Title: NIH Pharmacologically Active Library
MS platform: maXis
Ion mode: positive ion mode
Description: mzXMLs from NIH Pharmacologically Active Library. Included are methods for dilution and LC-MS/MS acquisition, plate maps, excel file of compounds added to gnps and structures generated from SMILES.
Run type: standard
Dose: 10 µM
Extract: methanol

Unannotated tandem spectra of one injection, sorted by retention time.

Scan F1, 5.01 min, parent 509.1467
pic 153.068 / 111
pic 165.069 / 173
pic 166.077 / 130
pic 167.084 / 1000
pic 168.086 / 193
pic 216.952 / 352
pic 217.951 / 130
pic 312.023 / 103
pic 507.123 / 154
pic 509.143 / 212

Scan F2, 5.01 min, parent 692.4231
pic 176.106 / 985
pic 177.109 / 1000
pic 177.140 / 221
pic 219.074 / 221
pic 220.119 / 245
pic 226.957 / 245
pic 315.097 / 260
pic 342.996 / 236
pic 446.910 / 250
pic 469.924 / 236

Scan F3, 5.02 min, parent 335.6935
pic 79.994 / 354
pic 92.044 / 392
pic 120.044 / 692
pic 144.972 / 300
pic 164.071 / 315
pic 170.049 / 346
pic 176.107 / 1000
pic 180.964 / 354
pic 244.109 / 338
pic 308.902 / 308

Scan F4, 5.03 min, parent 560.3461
pic 106.061 / 61
pic 176.063 / 96
pic 176.106 / 1000
pic 177.106 / 132
pic 178.111 / 63
pic 220.128 / 63
pic 234.939 / 66
pic 364.952 / 83
pic 419.005 / 71
pic 441.172 / 63

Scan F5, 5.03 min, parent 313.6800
pic 119.068 / 438
pic 120.040 / 686
pic 163.826 / 457
pic 164.074 / 495
pic 176.106 / 1000
pic 177.116 / 371
pic 207.882 / 428
pic 212.853 / 352
pic 220.139 / 362
pic 254.882 / 314

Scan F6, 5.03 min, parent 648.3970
pic 172.793 / 124
pic 176.108 / 1000
pic 177.103 / 271
pic 213.118 / 154
pic 220.057 / 124
pic 294.186 / 124
pic 423.862 / 157
pic 435.821 / 124
pic 436.823 / 147
pic 537.377 / 137

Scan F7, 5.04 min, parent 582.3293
pic 124.075 / 222
pic 133.001 / 317
pic 317.887 / 186
pic 320.134 / 217
pic 323.676 / 172
pic 342.211 / 213
pic 342.915 / 190
pic 389.221 / 177
pic 565.434 / 208
pic 582.323 / 1000

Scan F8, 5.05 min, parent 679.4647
pic 175.075 / 47
pic 344.745 / 47
pic 431.899 / 54
pic 436.495 / 47
pic 436.940 / 49
pic 536.011 / 49
pic 565.311 / 57
pic 654.751 / 61
pic 666.229 / 49
pic 679.459 / 1000

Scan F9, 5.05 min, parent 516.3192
pic 92.987 / 106
pic 106.065 / 88
pic 163.150 / 106
pic 170.845 / 90
pic 176.106 / 1000
pic 177.112 / 242
pic 267.110 / 117
pic 274.189 / 96
pic 372.669 / 88
pic 469.942 / 100

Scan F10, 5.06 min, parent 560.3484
pic 106.063 / 170
pic 140.184 / 181
pic 148.978 / 155
pic 176.103 / 1000
pic 179.069 / 210
pic 220.120 / 173
pic 291.156 / 159
pic 325.161 / 188
pic 328.013 / 177
pic 445.981 / 181

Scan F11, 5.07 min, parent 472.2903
pic 115.007 / 203
pic 118.084 / 147
pic 119.886 / 157
pic 120.043 / 263
pic 143.023 / 200
pic 176.104 / 1000
pic 178.114 / 170
pic 306.246 / 160
pic 424.995 / 143
pic 445.792 / 143

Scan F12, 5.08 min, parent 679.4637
pic 313.196 / 30
pic 317.806 / 30
pic 375.214 / 28
pic 437.185 / 35
pic 444.985 / 28
pic 445.267 / 28
pic 464.796 / 32
pic 485.985 / 28
pic 508.737 / 28
pic 679.456 / 1000

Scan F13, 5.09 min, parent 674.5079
pic 145.097 / 796
pic 253.024 / 864
pic 280.144 / 848
pic 284.887 / 746
pic 285.980 / 729
pic 355.118 / 796
pic 406.827 / 780
pic 422.868 / 796
pic 546.857 / 1000
pic 581.127 / 746

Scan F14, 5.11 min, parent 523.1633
pic 96.075 / 375
pic 167.083 / 1000
pic 213.935 / 375
pic 216.946 / 367
pic 253.141 / 320
pic 276.171 / 422
pic 277.094 / 320
pic 305.828 / 305
pic 312.963 / 359
pic 325.807 / 445

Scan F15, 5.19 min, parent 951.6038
pic 105.946 / 59
pic 304.134 / 58
pic 329.980 / 77
pic 433.037 / 73
pic 437.192 / 1000
pic 438.193 / 330
pic 439.197 / 159
pic 490.766 / 60
pic 590.719 / 58
pic 720.606 / 64

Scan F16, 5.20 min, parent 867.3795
pic 254.260 / 37
pic 449.911 / 32
pic 453.165 / 1000
pic 454.168 / 333
pic 455.165 / 118
pic 456.169 / 46
pic 495.442 / 32

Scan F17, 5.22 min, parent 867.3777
pic 207.252 / 109
pic 386.947 / 95
pic 399.172 / 101
pic 437.196 / 189
pic 453.165 / 1000
pic 453.210 / 109
pic 454.168 / 392
pic 455.171 / 274
pic 541.170 / 107
pic 674.692 / 89

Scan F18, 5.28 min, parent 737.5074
pic 173.081 / 107
pic 249.088 / 92
pic 316.261 / 107
pic 321.885 / 92
pic 347.226 / 107
pic 397.793 / 99
pic 400.282 / 101
pic 429.268 / 78
pic 440.128 / 78
pic 737.502 / 1000

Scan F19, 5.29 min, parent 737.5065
pic 191.111 / 82
pic 208.937 / 63
pic 246.962 / 60
pic 414.283 / 63
pic 437.210 / 79
pic 438.167 / 68
pic 513.614 / 62
pic 515.185 / 60
pic 523.756 / 60
pic 737.501 / 1000

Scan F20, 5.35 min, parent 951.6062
pic 291.710 / 96
pic 437.192 / 1000
pic 438.191 / 235
pic 439.184 / 114
pic 519.722 / 104
pic 537.389 / 521
pic 538.393 / 207
pic 539.384 / 188
pic 586.971 / 101
pic 678.082 / 101

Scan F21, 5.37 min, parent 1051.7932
pic 120.154 / 319
pic 158.939 / 289
pic 158.972 / 223
pic 307.027 / 229
pic 537.396 / 1000
pic 539.390 / 295
pic 539.422 / 289
pic 583.087 / 241
pic 765.894 / 211
pic 789.869 / 229

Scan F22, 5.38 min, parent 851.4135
pic 135.001 / 95
pic 227.062 / 109
pic 341.909 / 95
pic 437.193 / 1000
pic 438.199 / 219
pic 439.202 / 123
pic 551.942 / 107
pic 566.510 / 97
pic 617.343 / 107
pic 808.013 / 103

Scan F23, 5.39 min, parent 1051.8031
pic 269.127 / 126
pic 407.864 / 115
pic 485.165 / 117
pic 535.219 / 120
pic 537.391 / 1000
pic 538.398 / 298
pic 540.416 / 153
pic 729.407 / 112
pic 793.313 / 123
pic 887.696 / 112

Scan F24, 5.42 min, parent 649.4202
pic 117.070 / 746
pic 156.101 / 851
pic 212.131 / 716
pic 237.788 / 731
pic 245.957 / 1000
pic 263.189 / 642
pic 268.984 / 851
pic 284.162 / 701
pic 325.894 / 642
pic 347.093 / 597

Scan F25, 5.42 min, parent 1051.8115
pic 129.062 / 170
pic 372.885 / 163
pic 393.747 / 188
pic 537.396 / 1000
pic 538.403 / 458
pic 619.839 / 163
pic 702.767 / 188
pic 705.201 / 163
pic 755.438 / 219
pic 886.096 / 163

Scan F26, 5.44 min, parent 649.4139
pic 80.967 / 350
pic 231.084 / 255
pic 245.114 / 255
pic 246.938 / 344
pic 337.096 / 261
pic 439.870 / 299
pic 537.387 / 401
pic 545.341 / 274
pic 603.420 / 650
pic 649.405 / 1000

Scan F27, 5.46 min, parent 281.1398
pic 98.097 / 257
pic 103.056 / 235
pic 105.072 / 530
pic 116.945 / 209
pic 133.062 / 1000
pic 134.066 / 226
pic 187.151 / 217
pic 188.146 / 204
pic 196.107 / 226
pic 235.922 / 244

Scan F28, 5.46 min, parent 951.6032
pic 303.122 / 78
pic 352.232 / 81
pic 435.173 / 68
pic 437.192 / 1000
pic 438.195 / 248
pic 439.187 / 135
pic 471.173 / 73
pic 537.394 / 349
pic 537.449 / 69
pic 538.395 / 70

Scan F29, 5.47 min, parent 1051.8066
pic 134.066 / 76
pic 227.086 / 95
pic 238.187 / 78
pic 365.036 / 93
pic 437.214 / 76
pic 535.656 / 85
pic 537.390 / 1000
pic 538.401 / 304
pic 539.404 / 268
pic 628.905 / 83

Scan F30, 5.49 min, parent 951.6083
pic 226.951 / 126
pic 237.932 / 159
pic 293.733 / 138
pic 370.713 / 126
pic 437.190 / 1000
pic 438.195 / 411
pic 537.391 / 330
pic 538.398 / 234
pic 675.013 / 129
pic 859.979 / 144

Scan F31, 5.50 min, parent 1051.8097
pic 324.157 / 88
pic 440.087 / 98
pic 440.730 / 108
pic 536.324 / 115
pic 537.034 / 92
pic 537.394 / 1000
pic 538.280 / 100
pic 538.392 / 464
pic 540.402 / 92
pic 811.320 / 94

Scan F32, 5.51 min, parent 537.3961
pic 100.074 / 223
pic 134.994 / 194
pic 189.029 / 252
pic 248.852 / 198
pic 326.052 / 194
pic 328.020 / 198
pic 353.152 / 194
pic 405.443 / 236
pic 463.347 / 198
pic 537.392 / 1000

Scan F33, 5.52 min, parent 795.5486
pic 150.017 / 223
pic 220.973 / 158
pic 280.160 / 198
pic 498.095 / 147
pic 538.394 / 144
pic 544.300 / 209
pic 563.383 / 140
pic 578.458 / 147
pic 589.057 / 140
pic 795.545 / 1000

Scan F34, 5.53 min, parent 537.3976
pic 112.078 / 586
pic 152.064 / 434
pic 167.082 / 1000
pic 173.152 / 434
pic 205.054 / 565
pic 208.135 / 454
pic 341.273 / 454
pic 345.019 / 505
pic 401.019 / 434
pic 424.149 / 444

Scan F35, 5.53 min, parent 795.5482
pic 132.980 / 923
pic 183.027 / 750
pic 250.176 / 1000
pic 310.938 / 846
pic 394.833 / 846
pic 424.432 / 750
pic 516.302 / 808
pic 634.372 / 769
pic 641.878 / 846
pic 672.950 / 942

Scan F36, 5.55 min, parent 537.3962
pic 139.074 / 204
pic 198.930 / 221
pic 220.893 / 238
pic 236.005 / 238
pic 349.131 / 196
pic 364.865 / 192
pic 412.390 / 217
pic 483.369 / 187
pic 485.209 / 234
pic 537.391 / 1000

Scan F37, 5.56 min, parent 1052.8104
pic 453.121 / 76
pic 537.391 / 1000
pic 537.463 / 73
pic 538.036 / 65
pic 538.389 / 311
pic 539.400 / 458
pic 540.403 / 88
pic 540.434 / 63
pic 679.809 / 75
pic 684.597 / 78

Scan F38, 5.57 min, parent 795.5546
pic 226.939 / 223
pic 263.951 / 223
pic 344.129 / 283
pic 367.138 / 288
pic 370.207 / 277
pic 456.772 / 217
pic 459.823 / 245
pic 547.877 / 234
pic 702.028 / 250
pic 795.543 / 1000

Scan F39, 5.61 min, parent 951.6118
pic 264.184 / 79
pic 324.946 / 81
pic 437.195 / 1000
pic 438.197 / 112
pic 438.312 / 79
pic 537.397 / 784
pic 538.401 / 171
pic 539.398 / 117
pic 539.750 / 76
pic 626.253 / 76

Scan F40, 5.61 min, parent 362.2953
pic 123.121 / 468
pic 133.063 / 606
pic 191.161 / 426
pic 231.063 / 500
pic 259.094 / 436
pic 283.274 / 468
pic 295.206 / 468
pic 308.938 / 468
pic 329.237 / 447
pic 340.333 / 1000

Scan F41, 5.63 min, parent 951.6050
pic 303.103 / 110
pic 437.193 / 741
pic 438.191 / 328
pic 438.324 / 127
pic 439.182 / 136
pic 537.393 / 1000
pic 538.391 / 417
pic 539.390 / 328
pic 548.577 / 110
pic 647.080 / 102

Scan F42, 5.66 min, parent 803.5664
pic 83.939 / 45
pic 164.970 / 47
pic 177.027 / 50
pic 289.156 / 42
pic 502.726 / 43
pic 537.136 / 49
pic 537.394 / 1000
pic 538.397 / 331
pic 538.572 / 46
pic 539.397 / 113

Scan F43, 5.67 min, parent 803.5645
pic 233.089 / 46
pic 250.176 / 47
pic 268.958 / 47
pic 278.291 / 46
pic 289.143 / 100
pic 537.391 / 1000
pic 538.400 / 359
pic 539.395 / 176
pic 540.385 / 84
pic 634.518 / 64

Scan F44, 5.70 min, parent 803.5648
pic 72.086 / 119
pic 124.993 / 98
pic 323.162 / 91
pic 356.906 / 96
pic 361.176 / 96
pic 370.909 / 89
pic 530.240 / 96
pic 537.395 / 1000
pic 538.393 / 376
pic 539.386 / 148

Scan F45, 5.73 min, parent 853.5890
pic 406.246 / 127
pic 421.184 / 155
pic 470.021 / 124
pic 487.000 / 124
pic 524.467 / 171
pic 537.402 / 397
pic 538.408 / 140
pic 572.820 / 124
pic 675.966 / 124
pic 853.585 / 1000

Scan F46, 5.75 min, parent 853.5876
pic 133.983 / 320
pic 191.941 / 325
pic 335.230 / 272
pic 337.120 / 361
pic 343.184 / 320
pic 366.971 / 266
pic 519.115 / 272
pic 537.387 / 408
pic 539.399 / 373
pic 853.584 / 1000

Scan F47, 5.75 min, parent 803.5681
pic 242.960 / 298
pic 288.923 / 287
pic 306.257 / 243
pic 371.150 / 254
pic 413.216 / 249
pic 537.395 / 652
pic 539.400 / 359
pic 579.680 / 249
pic 801.502 / 1000
pic 801.510 / 608

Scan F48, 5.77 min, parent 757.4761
pic 132.983 / 237
pic 230.104 / 126
pic 244.140 / 148
pic 378.912 / 118
pic 398.901 / 134
pic 407.169 / 145
pic 434.157 / 116
pic 627.000 / 126
pic 644.085 / 110
pic 757.469 / 1000

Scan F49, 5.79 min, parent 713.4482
pic 102.089 / 125
pic 142.063 / 111
pic 171.066 / 116
pic 211.155 / 116
pic 259.122 / 132
pic 329.236 / 118
pic 363.049 / 111
pic 412.462 / 109
pic 428.955 / 132
pic 713.448 / 1000

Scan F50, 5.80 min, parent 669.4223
pic 214.109 / 83
pic 215.119 / 85
pic 219.116 / 81
pic 274.136 / 93
pic 333.166 / 81
pic 343.955 / 81
pic 359.799 / 81
pic 433.074 / 103
pic 537.376 / 123
pic 669.416 / 1000

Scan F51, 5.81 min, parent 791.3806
pic 214.905 / 141
pic 322.128 / 104
pic 391.116 / 104
pic 402.962 / 116
pic 407.183 / 1000
pic 408.188 / 726
pic 409.194 / 170
pic 471.168 / 138
pic 537.392 / 200
pic 538.383 / 165

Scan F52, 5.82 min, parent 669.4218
pic 111.042 / 234
pic 154.096 / 298
pic 156.071 / 261
pic 156.104 / 383
pic 287.132 / 287
pic 394.473 / 234
pic 465.160 / 234
pic 494.884 / 223
pic 537.388 / 644
pic 669.413 / 1000

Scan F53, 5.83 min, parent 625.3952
pic 113.056 / 87
pic 133.065 / 78
pic 155.002 / 75
pic 156.070 / 110
pic 219.944 / 84
pic 295.941 / 75
pic 299.223 / 90
pic 391.187 / 78
pic 622.442 / 101
pic 625.386 / 1000

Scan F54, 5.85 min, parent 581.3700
pic 80.098 / 55
pic 127.036 / 60
pic 243.129 / 64
pic 259.158 / 65
pic 273.070 / 65
pic 331.176 / 71
pic 337.124 / 56
pic 375.175 / 61
pic 518.811 / 57
pic 581.364 / 1000

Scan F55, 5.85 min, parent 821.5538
pic 537.393 / 1000
pic 538.397 / 376
pic 539.395 / 106
pic 540.399 / 68

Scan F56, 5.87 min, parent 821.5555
pic 537.393 / 1000
pic 538.397 / 476
pic 539.396 / 163
pic 540.399 / 40

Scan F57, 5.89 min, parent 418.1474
pic 275.014 / 124
pic 289.028 / 1000
pic 290.034 / 723
pic 291.026 / 497
pic 292.031 / 410
pic 293.026 / 118
pic 317.023 / 340
pic 318.021 / 109
pic 319.015 / 159
pic 320.024 / 97

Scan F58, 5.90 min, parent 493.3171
pic 197.053 / 167
pic 292.037 / 246
pic 336.897 / 208
pic 373.134 / 193
pic 379.346 / 227
pic 385.836 / 193
pic 401.138 / 151
pic 408.486 / 148
pic 489.845 / 159
pic 493.310 / 1000

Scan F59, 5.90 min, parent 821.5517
pic 96.920 / 450
pic 112.070 / 298
pic 257.089 / 282
pic 307.219 / 290
pic 314.140 / 275
pic 443.190 / 305
pic 537.386 / 1000
pic 538.389 / 687
pic 611.231 / 344
pic 652.013 / 313

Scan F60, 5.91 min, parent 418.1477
pic 172.966 / 190
pic 275.009 / 197
pic 277.005 / 127
pic 289.027 / 1000
pic 290.031 / 433
pic 291.022 / 227
pic 292.030 / 234
pic 303.102 / 151
pic 317.023 / 350
pic 319.017 / 493

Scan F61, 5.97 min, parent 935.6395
pic 161.198 / 129
pic 241.167 / 143
pic 321.138 / 470
pic 419.177 / 453
pic 420.185 / 396
pic 421.232 / 1000
pic 422.222 / 327
pic 442.072 / 179
pic 537.373 / 201
pic 737.221 / 143

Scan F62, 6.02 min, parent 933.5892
pic 222.913 / 88
pic 293.294 / 94
pic 302.120 / 86
pic 383.815 / 86
pic 419.184 / 1000
pic 420.188 / 315
pic 421.237 / 86
pic 479.536 / 105
pic 537.369 / 130
pic 719.380 / 90

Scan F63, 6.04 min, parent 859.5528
pic 184.890 / 404
pic 343.218 / 365
pic 347.226 / 519
pic 371.142 / 423
pic 373.985 / 365
pic 537.392 / 1000
pic 593.796 / 404
pic 608.701 / 375
pic 786.512 / 394
pic 856.016 / 394

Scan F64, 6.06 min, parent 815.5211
pic 156.042 / 458
pic 287.133 / 573
pic 306.180 / 490
pic 394.367 / 573
pic 520.953 / 469
pic 537.401 / 928
pic 538.404 / 1000
pic 539.396 / 677
pic 667.484 / 438
pic 759.343 / 448

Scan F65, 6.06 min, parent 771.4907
pic 132.983 / 114
pic 154.064 / 107
pic 331.161 / 109
pic 435.062 / 133
pic 497.967 / 136
pic 537.380 / 174
pic 612.906 / 129
pic 618.606 / 105
pic 750.397 / 112
pic 771.483 / 1000

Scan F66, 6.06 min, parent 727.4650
pic 136.988 / 143
pic 259.113 / 140
pic 265.143 / 140
pic 385.324 / 167
pic 428.894 / 125
pic 435.219 / 173
pic 463.240 / 134
pic 627.110 / 146
pic 668.976 / 158
pic 727.455 / 1000

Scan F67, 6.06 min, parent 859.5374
pic 226.145 / 255
pic 347.171 / 255
pic 401.179 / 223
pic 460.959 / 287
pic 537.394 / 1000
pic 538.392 / 404
pic 595.227 / 229
pic 632.289 / 282
pic 826.797 / 261
pic 859.534 / 426

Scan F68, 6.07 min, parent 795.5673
pic 226.939 / 200
pic 277.137 / 205
pic 281.173 / 210
pic 328.215 / 250
pic 412.876 / 215
pic 537.393 / 1000
pic 538.380 / 325
pic 538.411 / 375
pic 539.413 / 300
pic 611.970 / 240

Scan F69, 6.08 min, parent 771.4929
pic 138.010 / 75
pic 155.066 / 62
pic 171.063 / 62
pic 199.092 / 96
pic 331.168 / 69
pic 419.225 / 60
pic 507.286 / 98
pic 523.263 / 61
pic 685.386 / 72
pic 771.483 / 1000

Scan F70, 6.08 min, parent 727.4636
pic 63.886 / 90
pic 134.084 / 83
pic 155.064 / 107
pic 210.239 / 86
pic 226.951 / 79
pic 285.970 / 88
pic 308.878 / 81
pic 601.444 / 85
pic 641.326 / 125
pic 727.459 / 1000

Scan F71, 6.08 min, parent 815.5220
pic 215.084 / 264
pic 304.188 / 241
pic 340.332 / 264
pic 465.221 / 282
pic 482.743 / 282
pic 537.394 / 1000
pic 538.391 / 546
pic 539.402 / 230
pic 572.051 / 282
pic 599.698 / 230

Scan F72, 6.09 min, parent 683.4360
pic 101.068 / 153
pic 108.913 / 143
pic 243.112 / 120
pic 245.127 / 120
pic 331.168 / 140
pic 501.677 / 115
pic 537.404 / 138
pic 557.282 / 143
pic 680.411 / 133
pic 683.429 / 1000

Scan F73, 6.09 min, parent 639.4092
pic 168.928 / 126
pic 170.094 / 131
pic 185.106 / 140
pic 355.204 / 137
pic 391.187 / 123
pic 407.674 / 126
pic 415.216 / 129
pic 484.393 / 142
pic 513.272 / 129
pic 639.403 / 1000

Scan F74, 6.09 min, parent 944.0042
pic 502.011 / 501
pic 503.997 / 306
pic 505.993 / 234
pic 520.018 / 596
pic 521.027 / 320
pic 522.017 / 1000
pic 523.016 / 200
pic 524.014 / 261
pic 941.089 / 431
pic 942.097 / 361

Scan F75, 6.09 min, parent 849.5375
pic 241.921 / 161
pic 335.123 / 207
pic 414.268 / 171
pic 415.261 / 161
pic 440.092 / 328
pic 537.392 / 1000
pic 538.386 / 685
pic 539.398 / 384
pic 592.036 / 144
pic 808.016 / 177

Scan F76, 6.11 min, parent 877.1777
pic 336.969 / 51
pic 338.964 / 45
pic 438.090 / 1000
pic 439.092 / 264
pic 440.087 / 905
pic 441.090 / 194
pic 442.083 / 206
pic 443.087 / 38

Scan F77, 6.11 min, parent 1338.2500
pic 460.072 / 903
pic 461.073 / 224
pic 462.068 / 1000
pic 463.070 / 224
pic 464.066 / 260
pic 465.065 / 59
pic 478.081 / 93
pic 480.077 / 117

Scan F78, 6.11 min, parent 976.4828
pic 438.091 / 57
pic 537.391 / 1000
pic 538.395 / 290
pic 539.399 / 121
pic 540.393 / 32

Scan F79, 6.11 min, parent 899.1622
pic 460.069 / 887
pic 460.158 / 61
pic 460.366 / 54
pic 461.076 / 381
pic 462.066 / 1000
pic 463.073 / 258
pic 464.067 / 427
pic 478.080 / 88
pic 479.087 / 54
pic 480.074 / 116

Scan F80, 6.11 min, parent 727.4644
pic 139.074 / 44
pic 186.090 / 44
pic 253.011 / 47
pic 287.151 / 48
pic 289.898 / 43
pic 336.952 / 45
pic 440.063 / 87
pic 641.357 / 54
pic 667.942 / 45
pic 727.456 / 1000

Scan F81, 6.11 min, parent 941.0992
pic 391.915 / 147
pic 502.012 / 393
pic 504.001 / 216
pic 518.023 / 426
pic 520.020 / 1000
pic 521.022 / 411
pic 522.019 / 417
pic 523.010 / 255
pic 939.093 / 288
pic 941.089 / 319

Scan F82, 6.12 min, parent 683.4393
pic 85.073 / 48
pic 127.031 / 62
pic 171.057 / 57
pic 184.108 / 42
pic 184.184 / 42
pic 190.120 / 39
pic 597.326 / 92
pic 598.326 / 53
pic 675.090 / 42
pic 683.432 / 1000

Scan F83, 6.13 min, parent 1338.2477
pic 460.072 / 942
pic 461.074 / 209
pic 462.069 / 1000
pic 463.072 / 252
pic 464.066 / 273
pic 465.069 / 81
pic 466.065 / 31
pic 478.078 / 85
pic 480.076 / 82

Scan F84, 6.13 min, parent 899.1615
pic 460.070 / 1000
pic 461.076 / 151
pic 461.122 / 54
pic 462.069 / 794
pic 463.073 / 183
pic 464.066 / 157
pic 478.077 / 164
pic 479.075 / 57
pic 480.086 / 127
pic 480.133 / 57

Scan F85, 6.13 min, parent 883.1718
pic 312.970 / 41
pic 338.968 / 68
pic 340.961 / 58
pic 438.088 / 239
pic 439.090 / 130
pic 440.087 / 1000
pic 441.090 / 440
pic 442.084 / 882
pic 443.084 / 294
pic 444.081 / 158

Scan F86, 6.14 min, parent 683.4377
pic 200.100 / 101
pic 214.120 / 66
pic 218.792 / 66
pic 230.114 / 98
pic 232.089 / 73
pic 331.172 / 94
pic 538.406 / 60
pic 597.328 / 90
pic 680.451 / 85
pic 683.430 / 1000

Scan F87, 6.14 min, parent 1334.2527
pic 460.070 / 1000
pic 461.072 / 285
pic 462.068 / 994
pic 463.066 / 220
pic 464.068 / 164
pic 478.079 / 153
pic 479.085 / 32
pic 480.076 / 79

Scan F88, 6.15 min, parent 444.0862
pic 310.969 / 167
pic 311.973 / 300
pic 312.970 / 1000
pic 313.975 / 704
pic 314.973 / 173
pic 315.973 / 159
pic 339.970 / 177
pic 340.963 / 578
pic 441.090 / 327
pic 442.084 / 709

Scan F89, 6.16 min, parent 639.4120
pic 162.967 / 35
pic 171.062 / 67
pic 199.094 / 123
pic 204.083 / 39
pic 287.145 / 72
pic 513.272 / 38
pic 553.296 / 98
pic 553.356 / 43
pic 554.295 / 50
pic 639.407 / 1000

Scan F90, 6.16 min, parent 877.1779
pic 336.968 / 84
pic 338.966 / 118
pic 438.089 / 1000
pic 439.094 / 326
pic 440.083 / 716
pic 441.078 / 356
pic 442.083 / 234
pic 443.083 / 125
pic 538.410 / 83
pic 875.075 / 87

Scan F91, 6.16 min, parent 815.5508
pic 301.142 / 99
pic 302.141 / 54
pic 401.159 / 56
pic 519.610 / 61
pic 521.390 / 62
pic 524.963 / 55
pic 537.393 / 1000
pic 538.395 / 654
pic 539.394 / 210
pic 664.490 / 60

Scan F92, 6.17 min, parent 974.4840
pic 213.932 / 216
pic 314.942 / 196
pic 349.396 / 230
pic 537.388 / 1000
pic 538.366 / 211
pic 541.384 / 206
pic 546.723 / 225
pic 612.995 / 201
pic 627.957 / 245
pic 828.297 / 206

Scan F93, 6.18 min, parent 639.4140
pic 185.085 / 123
pic 224.938 / 91
pic 261.043 / 93
pic 301.210 / 89
pic 370.399 / 111
pic 442.818 / 89
pic 513.243 / 155
pic 553.295 / 107
pic 574.449 / 97
pic 639.410 / 1000

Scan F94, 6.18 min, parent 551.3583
pic 111.042 / 89
pic 142.062 / 77
pic 171.063 / 48
pic 173.043 / 51
pic 179.018 / 56
pic 186.073 / 48
pic 216.215 / 49
pic 465.242 / 147
pic 510.148 / 48
pic 551.355 / 1000

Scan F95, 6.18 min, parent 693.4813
pic 163.005 / 132
pic 266.080 / 94
pic 287.211 / 94
pic 306.080 / 94
pic 386.185 / 110
pic 403.187 / 121
pic 427.272 / 98
pic 537.072 / 94
pic 577.325 / 96
pic 693.481 / 1000

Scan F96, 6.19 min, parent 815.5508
pic 143.083 / 94
pic 223.115 / 91
pic 352.390 / 114
pic 419.886 / 87
pic 438.727 / 87
pic 487.417 / 89
pic 537.392 / 1000
pic 538.399 / 570
pic 539.393 / 191
pic 701.628 / 127

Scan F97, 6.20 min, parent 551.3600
pic 108.115 / 39
pic 139.076 / 32
pic 169.080 / 41
pic 199.090 / 54
pic 311.817 / 33
pic 340.678 / 32
pic 448.967 / 37
pic 465.251 / 41
pic 479.254 / 33
pic 551.353 / 1000

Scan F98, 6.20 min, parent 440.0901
pic 272.993 / 521
pic 308.974 / 921
pic 309.978 / 813
pic 310.972 / 1000
pic 311.978 / 987
pic 312.969 / 574
pic 336.969 / 974
pic 338.966 / 697
pic 438.085 / 613
pic 440.084 / 816

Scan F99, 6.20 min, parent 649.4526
pic 267.218 / 100
pic 362.144 / 73
pic 371.161 / 68
pic 482.259 / 70
pic 522.135 / 68
pic 537.397 / 97
pic 538.410 / 68
pic 595.097 / 77
pic 626.308 / 71
pic 649.449 / 1000

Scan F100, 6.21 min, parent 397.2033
pic 91.059 / 394
pic 101.027 / 307
pic 107.084 / 984
pic 112.051 / 354
pic 119.083 / 1000
pic 123.111 / 346
pic 133.057 / 323
pic 135.078 / 646
pic 156.097 / 346
pic 192.935 / 622

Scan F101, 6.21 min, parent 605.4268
pic 202.996 / 48
pic 215.247 / 36
pic 260.875 / 38
pic 318.850 / 46
pic 393.399 / 50
pic 437.243 / 37
pic 448.811 / 40
pic 458.668 / 37
pic 472.167 / 44
pic 605.421 / 1000

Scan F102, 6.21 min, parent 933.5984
pic 273.129 / 60
pic 283.020 / 56
pic 336.883 / 60
pic 419.181 / 304
pic 537.394 / 1000
pic 538.399 / 396
pic 539.393 / 157
pic 540.393 / 56
pic 556.995 / 53
pic 642.213 / 52

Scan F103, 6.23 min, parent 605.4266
pic 108.057 / 46
pic 185.065 / 46
pic 315.186 / 69
pic 351.124 / 51
pic 388.770 / 61
pic 438.243 / 58
pic 473.859 / 51
pic 537.387 / 55
pic 538.392 / 62
pic 605.421 / 1000

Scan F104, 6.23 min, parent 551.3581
pic 101.955 / 77
pic 127.034 / 80
pic 150.969 / 85
pic 171.061 / 92
pic 177.040 / 77
pic 215.094 / 82
pic 242.154 / 80
pic 314.179 / 106
pic 465.237 / 117
pic 551.355 / 1000

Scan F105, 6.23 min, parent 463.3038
pic 92.089 / 77
pic 111.040 / 96
pic 115.077 / 79
pic 138.155 / 86
pic 215.091 / 74
pic 229.094 / 79
pic 377.188 / 121
pic 378.187 / 81
pic 447.319 / 74
pic 463.304 / 1000

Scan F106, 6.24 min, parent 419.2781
pic 47.956 / 164
pic 149.017 / 173
pic 155.074 / 134
pic 162.974 / 137
pic 179.002 / 122
pic 225.191 / 164
pic 227.812 / 137
pic 241.120 / 131
pic 293.147 / 185
pic 419.273 / 1000

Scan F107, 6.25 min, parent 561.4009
pic 96.089 / 55
pic 126.088 / 43
pic 133.086 / 43
pic 169.927 / 56
pic 179.124 / 59
pic 396.884 / 49
pic 433.920 / 50
pic 479.360 / 48
pic 516.243 / 50
pic 561.394 / 1000

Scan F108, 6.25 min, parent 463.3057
pic 127.034 / 176
pic 149.063 / 93
pic 156.075 / 125
pic 231.059 / 92
pic 321.753 / 92
pic 365.317 / 86
pic 393.402 / 101
pic 424.285 / 90
pic 444.053 / 97
pic 463.303 / 1000

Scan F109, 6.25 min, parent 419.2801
pic 62.082 / 93
pic 102.109 / 83
pic 132.071 / 95
pic 142.063 / 159
pic 155.073 / 112
pic 173.042 / 83
pic 186.087 / 83
pic 194.100 / 99
pic 293.134 / 151
pic 419.276 / 1000

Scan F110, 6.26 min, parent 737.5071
pic 195.030 / 702
pic 209.112 / 684
pic 223.138 / 895
pic 289.041 / 755
pic 327.148 / 702
pic 372.166 / 720
pic 508.027 / 1000
pic 539.393 / 720
pic 543.757 / 772
pic 734.370 / 720

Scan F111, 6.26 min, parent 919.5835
pic 299.926 / 135
pic 337.167 / 193
pic 361.962 / 130
pic 405.164 / 466
pic 537.393 / 1000
pic 538.401 / 234
pic 539.396 / 140
pic 677.989 / 191
pic 790.004 / 169
pic 807.995 / 135

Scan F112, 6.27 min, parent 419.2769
pic 50.918 / 135
pic 127.028 / 117
pic 149.019 / 112
pic 155.071 / 142
pic 179.167 / 89
pic 236.072 / 114
pic 293.135 / 96
pic 333.163 / 99
pic 368.329 / 152
pic 419.272 / 1000

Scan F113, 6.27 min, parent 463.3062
pic 159.977 / 770
pic 194.900 / 750
pic 258.995 / 808
pic 264.106 / 885
pic 277.007 / 1000
pic 313.041 / 750
pic 337.163 / 750
pic 353.043 / 866
pic 395.240 / 885
pic 419.172 / 924

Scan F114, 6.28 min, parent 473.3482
pic 194.941 / 803
pic 235.125 / 732
pic 278.005 / 821
pic 305.146 / 1000
pic 306.183 / 875
pic 313.203 / 732
pic 411.118 / 750
pic 416.161 / 803
pic 418.752 / 893
pic 424.461 / 803

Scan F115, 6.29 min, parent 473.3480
pic 147.091 / 43
pic 170.148 / 50
pic 197.053 / 46
pic 235.064 / 45
pic 276.974 / 42
pic 296.095 / 43
pic 305.160 / 42
pic 336.072 / 55
pic 385.844 / 58
pic 473.344 / 1000

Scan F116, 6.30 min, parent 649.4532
pic 234.860 / 105
pic 267.972 / 119
pic 375.252 / 98
pic 453.197 / 107
pic 537.387 / 343
pic 542.940 / 102
pic 586.335 / 105
pic 643.145 / 105
pic 646.480 / 102
pic 649.445 / 1000

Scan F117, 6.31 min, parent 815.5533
pic 323.186 / 137
pic 347.222 / 137
pic 364.887 / 153
pic 371.107 / 169
pic 372.154 / 140
pic 385.160 / 173
pic 537.387 / 1000
pic 538.397 / 485
pic 689.793 / 140
pic 769.335 / 140

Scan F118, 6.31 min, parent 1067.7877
pic 112.958 / 186
pic 263.195 / 204
pic 288.910 / 157
pic 313.181 / 303
pic 371.148 / 161
pic 537.390 / 197
pic 551.392 / 226
pic 553.376 / 1000
pic 554.385 / 175
pic 555.368 / 252
